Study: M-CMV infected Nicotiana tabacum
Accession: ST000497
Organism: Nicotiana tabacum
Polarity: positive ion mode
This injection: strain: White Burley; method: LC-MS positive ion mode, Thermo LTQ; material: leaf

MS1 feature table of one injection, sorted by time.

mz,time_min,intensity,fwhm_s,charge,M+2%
282.3,4.88,3.5e5,3,1,-
250.3,4.88,9.2e4,3,1,-
509.0,4.88,6.0e4,2,1,-
244.3,4.89,7.9e4,2,-,-
96.1,4.90,3.7e5,4,-,-
288.4,4.91,5.9e5,2,1,-
287.3,4.92,6.2e4,3,-,-
345.4,4.92,6.1e4,2,-,-
244.4,4.93,8.2e4,2,-,-
393.4,4.94,2.7e5,2,1,6
388.0,4.94,8.2e4,2,1,-
291.3,4.95,1.8e5,2,1,-
348.3,4.95,7.6e4,4,1,-
404.1,4.95,4.7e5,2,1,-
409.4,4.95,8.6e4,2,1,-
225.3,4.96,4.8e5,2,1,-
247.2,4.96,6.0e4,2,1,-
302.5,4.97,3.3e5,2,1,-
346.5,4.97,1.9e5,2,1,-
547.5,4.97,6.8e4,2,1,13
401.4,4.97,6.8e4,2,1,-
507.4,5.00,8.9e4,2,1,-
502.2,5.00,8.5e4,2,1,-
183.1,5.00,8.9e4,2,-,-
316.5,5.02,5.2e5,2,1,5
95.6,5.02,1.5e5,5,-,-
361.4,5.04,1.3e5,3,1,12
311.2,5.05,1.6e5,2,-,-
356.2,5.05,1.3e5,4,1,-
330.5,5.05,2.2e5,2,1,-
483.3,5.05,1.0e5,2,1,-
374.5,5.05,7.6e4,2,1,-
478.3,5.05,7.2e4,2,1,-
360.2,5.05,5.9e4,2,-,-
272.3,5.06,9.9e4,2,-,-
328.2,5.07,2.9e5,2,1,-
333.4,5.07,1.2e5,3,1,28
275.2,5.08,1.5e5,2,1,23
317.2,5.08,5.8e4,2,-,-
343.4,5.11,1.0e5,2,-,-
715.7,5.11,5.8e4,4,1,17
332.1,5.12,4.1e5,2,1,-
337.3,5.12,2.4e5,2,-,-
431.5,5.13,9.7e4,2,-,-
294.1,5.13,8.9e4,2,-,-
432.1,5.13,2.2e6,2,1,5
437.5,5.13,4.5e5,2,1,6
851.2,5.13,1.0e5,2,-,-
415.3,5.13,6.8e4,2,1,-
248.0,5.14,1.3e5,2,-,-
305.3,5.14,7.7e4,2,-,-
751.6,5.14,6.6e4,2,1,25
303.3,5.15,2.0e5,2,-,-
343.3,5.15,2.0e5,2,1,-
338.2,5.15,1.3e5,2,1,-
657.5,5.15,6.2e4,3,1,-
645.5,5.17,4.5e5,1,1,7
640.2,5.17,2.8e5,1,1,-
294.3,5.20,6.1e4,2,-,-
244.1,5.21,1.0e5,3,1,-
687.5,5.21,8.5e4,3,-,-
263.3,5.21,5.8e4,2,1,-
659.5,5.23,8.2e5,2,1,7
654.3,5.23,7.1e5,2,1,7
653.6,5.23,1.0e5,3,-,-
324.5,5.24,5.8e6,2,1,3
346.4,5.24,8.9e5,2,1,3
323.4,5.24,8.9e5,2,-,-
669.6,5.24,1.6e5,4,1,-
345.4,5.24,1.4e5,3,-,-
377.5,5.24,1.1e5,2,1,-
86.9,5.25,2.2e5,42,-,-
322.6,5.25,1.5e5,2,-,-
668.5,5.25,6.3e4,3,-,-
607.6,5.26,1.8e5,5,1,13
296.2,5.26,1.2e5,2,1,-
235.3,5.26,1.0e5,2,1,-
340.4,5.27,2.3e5,2,1,7
671.6,5.27,1.8e5,2,1,10
666.2,5.27,1.1e5,2,1,-
701.6,5.27,1.0e5,2,1,15
289.3,5.27,7.6e4,2,-,-
249.3,5.28,1.2e5,2,1,-
338.5,5.29,3.6e5,4,1,-
360.3,5.30,4.2e5,2,1,-
365.3,5.30,1.8e5,2,1,-
277.3,5.31,8.3e4,2,-,-
255.3,5.32,1.2e6,1,1,2
279.1,5.32,3.7e6,3,1,2
579.1,5.32,7.7e5,3,1,5
301.3,5.32,7.5e5,3,1,-
509.5,5.32,4.6e5,2,1,5
504.2,5.32,3.3e5,1,1,6
578.3,5.32,6.8e4,2,-,-
271.4,5.34,1.5e5,2,-,-
573.8,5.34,1.3e5,3,1,-
329.5,5.34,7.3e4,2,-,-
289.3,5.34,1.4e5,2,-,-
295.9,5.34,1.2e5,2,-,-
288.3,5.34,6.6e4,4,-,-
399.3,5.36,1.6e5,2,-,-
421.4,5.36,6.8e4,2,-,-
404.3,5.39,1.1e5,3,1,-
409.5,5.39,1.0e5,2,1,-
699.7,5.40,5.6e5,2,1,-
694.3,5.40,2.8e5,1,1,10
965.9,5.40,1.9e5,6,1,20
767.3,5.40,6.0e4,1,1,-
289.2,5.41,2.4e6,2,1,4
329.4,5.41,1.3e6,2,1,3
635.1,5.41,8.2e5,2,1,-
559.6,5.41,2.1e5,2,1,11
303.4,5.41,1.8e5,2,-,-
960.5,5.41,8.9e4,6,1,-
271.4,5.42,7.1e5,2,1,12
306.2,5.42,3.7e5,2,1,5
632.5,5.42,7.9e4,5,1,-
324.0,5.42,8.5e5,1,1,2
304.2,5.43,8.8e5,2,1,-
309.3,5.43,1.2e5,2,-,-
537.5,5.45,2.9e5,2,1,-
532.2,5.45,1.3e5,2,-,-
937.8,5.46,5.9e5,4,1,18
932.5,5.46,1.6e5,5,1,22
268.2,5.47,6.7e4,2,1,16
635.3,5.48,3.4e5,2,-,-
634.7,5.48,6.9e4,3,-,-
289.3,5.49,1.4e6,2,1,2
329.4,5.49,8.4e5,2,1,3
306.2,5.49,5.1e5,2,1,-
271.3,5.49,4.5e5,2,1,-
636.3,5.49,2.6e5,2,1,-
992.8,5.49,5.9e4,2,-,-
799.8,5.51,4.2e5,3,1,14
687.8,5.51,1.2e5,6,1,24
520.5,5.51,5.6e4,1,1,-
794.5,5.52,1.4e5,3,1,21
318.3,5.52,7.2e4,3,1,-
553.9,5.52,6.1e4,2,-,-
379.2,5.52,2.6e5,2,1,-
889.5,5.52,8.4e4,9,-,-
933.8,5.52,7.0e4,3,1,-
852.8,5.52,5.7e4,5,1,-
316.2,5.53,8.0e4,5,1,-
324.3,5.53,6.5e4,2,-,-
367.5,5.54,1.1e5,11,-,-
887.7,5.54,1.0e5,5,-,-
758.8,5.54,1.0e5,5,-,-
912.4,5.54,8.0e4,5,-,-
370.5,5.54,6.9e4,5,1,-
764.4,5.55,2.0e6,3,1,12
769.8,5.55,1.9e6,4,1,12
763.8,5.55,3.9e5,3,-,-
585.7,5.55,2.0e5,3,1,9
647.7,5.55,9.2e4,8,1,-
682.5,5.55,7.4e4,5,-,-
369.5,5.56,1.5e5,15,-,-
759.8,5.56,5.7e4,4,-,-
914.5,5.57,1.7e5,19,-,-
663.3,5.57,7.8e4,14,-,-
837.3,5.57,6.7e4,4,-,-
664.4,5.57,8.3e4,12,-,-
320.2,5.58,7.7e4,2,1,-
325.4,5.58,7.5e4,2,1,13
687.8,5.59,9.9e4,5,-,-
758.2,5.60,6.6e4,4,1,-
332.3,5.61,9.3e4,2,1,8
721.8,5.61,5.7e4,4,-,-
959.9,5.65,4.0e6,3,1,18
954.5,5.65,1.4e6,3,1,18
953.7,5.65,3.1e5,2,-,-
613.7,5.65,1.4e5,2,1,9
444.4,5.66,1.2e5,3,1,-
536.2,5.68,1.6e5,3,1,-
538.2,5.68,5.8e4,3,1,21
797.8,5.69,1.1e5,2,1,22
915.7,5.72,1.6e5,6,1,24
256.4,5.72,1.0e5,2,-,-
900.8,5.72,7.3e4,3,1,-
306.1,5.73,8.2e4,2,1,-
701.6,5.74,9.6e4,19,1,25
910.7,5.74,6.3e4,6,-,-
686.3,5.74,5.9e4,3,1,-
783.8,5.75,7.0e4,4,1,-
888.5,5.77,1.8e5,11,-,-
778.9,5.77,1.5e5,5,-,-
687.8,5.77,8.1e4,7,-,-
885.9,5.77,5.7e4,10,-,-
348.3,5.77,2.2e6,2,1,3
353.5,5.77,1.5e6,2,1,4
683.0,5.77,1.5e6,1,1,-
347.6,5.77,3.4e5,3,-,-
331.3,5.77,2.7e5,2,1,4
887.7,5.77,1.2e5,6,-,-
912.5,5.77,8.0e4,15,-,-
721.8,5.77,7.5e4,7,1,-
711.8,5.77,7.4e4,6,1,29
421.2,5.77,6.7e4,2,1,-
706.1,5.78,1.2e5,3,-,-
878.9,5.78,1.0e5,12,-,-
879.9,5.79,1.1e5,14,-,-
777.9,5.79,3.0e5,5,-,-
779.9,5.81,1.2e5,5,1,12
941.9,5.83,2.2e5,6,1,24
936.7,5.84,1.2e5,4,1,25
935.9,5.85,9.9e4,5,-,-
766.4,5.85,5.8e5,3,1,13
765.7,5.85,6.4e4,4,-,-
771.8,5.86,9.8e5,3,1,16
813.8,5.87,8.9e4,3,-,-
429.5,5.87,8.0e4,3,1,-
912.2,5.88,6.0e4,6,-,-
811.8,5.94,6.1e4,3,1,-
905.8,5.94,5.6e4,6,-,-
837.9,5.97,6.8e5,3,1,16
815.2,5.97,8.6e4,5,-,-
880.9,5.97,6.6e4,24,1,-
939.9,5.97,5.8e4,3,1,-
663.6,5.97,9.8e4,4,-,-
815.8,5.98,7.9e5,8,1,14
961.9,5.98,1.3e5,4,1,25
956.4,5.99,9.3e4,4,1,-
613.7,6.00,3.2e5,3,1,15
391.2,6.00,1.7e5,2,1,10
792.4,6.01,4.0e6,3,1,13
797.8,6.02,2.5e6,5,1,14
714.4,6.03,3.9e5,4,1,10
376.3,6.03,2.2e6,2,1,3
739.1,6.03,1.3e6,2,1,9
381.4,6.03,9.9e5,2,1,4
375.6,6.03,2.1e5,2,-,-
359.3,6.03,1.8e5,2,1,-
738.0,6.04,2.2e5,2,-,-
775.8,6.04,8.6e4,4,1,25
736.8,6.05,2.3e5,3,-,-
837.8,6.06,2.2e5,4,1,18
801.8,6.06,9.7e4,7,-,-
915.5,6.08,9.0e4,27,-,-
672.9,6.09,9.2e4,4,1,15
701.6,6.09,8.5e4,16,1,29
650.6,6.09,2.4e5,8,1,13
806.0,6.11,2.8e5,2,1,-
395.3,6.12,3.3e6,2,1,4
805.4,6.12,1.4e6,1,-,-
811.4,6.12,4.0e5,2,1,-
810.8,6.12,3.8e5,2,-,-
417.5,6.12,2.5e5,2,1,6
412.0,6.12,9.4e4,2,-,-
802.9,6.12,7.6e4,5,-,-
912.7,6.12,6.7e4,6,-,-
737.9,6.12,6.2e4,4,1,-
714.4,6.13,2.1e5,3,1,-
713.8,6.13,5.9e4,3,-,-
612.4,6.15,7.6e4,6,-,-
889.5,6.15,9.3e4,10,-,-
613.7,6.15,7.9e4,4,1,-
965.8,6.15,7.4e4,4,1,-
700.5,6.16,2.0e5,15,-,-
913.5,6.16,1.0e5,10,-,-
906.1,6.16,6.3e4,9,-,-
907.0,6.16,5.9e4,11,1,-
608.5,6.17,4.7e5,5,1,-
987.9,6.17,6.6e4,3,1,30
888.4,6.18,2.1e5,10,-,-
699.8,6.18,8.5e4,10,-,-
628.3,6.18,6.3e4,6,1,-
967.9,6.18,2.2e5,5,1,21
962.5,6.19,9.6e4,5,1,24
610.5,6.20,4.3e5,7,1,-
882.1,6.20,6.2e4,16,1,-
634.5,6.21,1.3e5,4,1,14
803.9,6.21,7.8e4,4,1,-
798.4,6.21,7.2e4,6,1,-
911.8,6.21,6.5e4,8,-,-
880.9,6.21,6.0e4,18,-,-
931.8,6.23,1.5e5,2,1,26
926.5,6.23,9.6e4,2,1,-
626.3,6.23,7.9e4,4,1,-
914.5,6.24,1.8e5,10,-,-
626.5,6.24,7.6e4,3,1,-
594.3,6.24,7.5e4,3,1,8
886.5,6.24,6.1e4,8,-,-
879.9,6.24,5.7e4,17,-,-
742.4,6.24,5.7e4,3,1,24
768.5,6.25,5.5e5,4,1,15
773.8,6.25,3.4e5,4,1,13
161.0,6.25,8.4e4,15,-,-
767.8,6.26,1.2e5,4,-,-
912.4,6.26,1.1e5,12,-,-
887.6,6.27,8.4e4,5,-,-
369.5,6.27,7.9e4,9,1,-
780.7,6.28,2.5e5,3,1,16
198.9,6.32,9.9e4,10,-,-
96.0,6.33,2.4e5,3,-,-
205.1,6.36,7.8e4,13,-,-
182.0,6.37,9.0e4,9,-,-
96.8,6.37,1.1e6,14,1,-
195.8,6.42,2.2e5,22,-,-
96.1,6.44,2.1e5,10,-,-
95.6,6.48,8.7e4,9,-,-
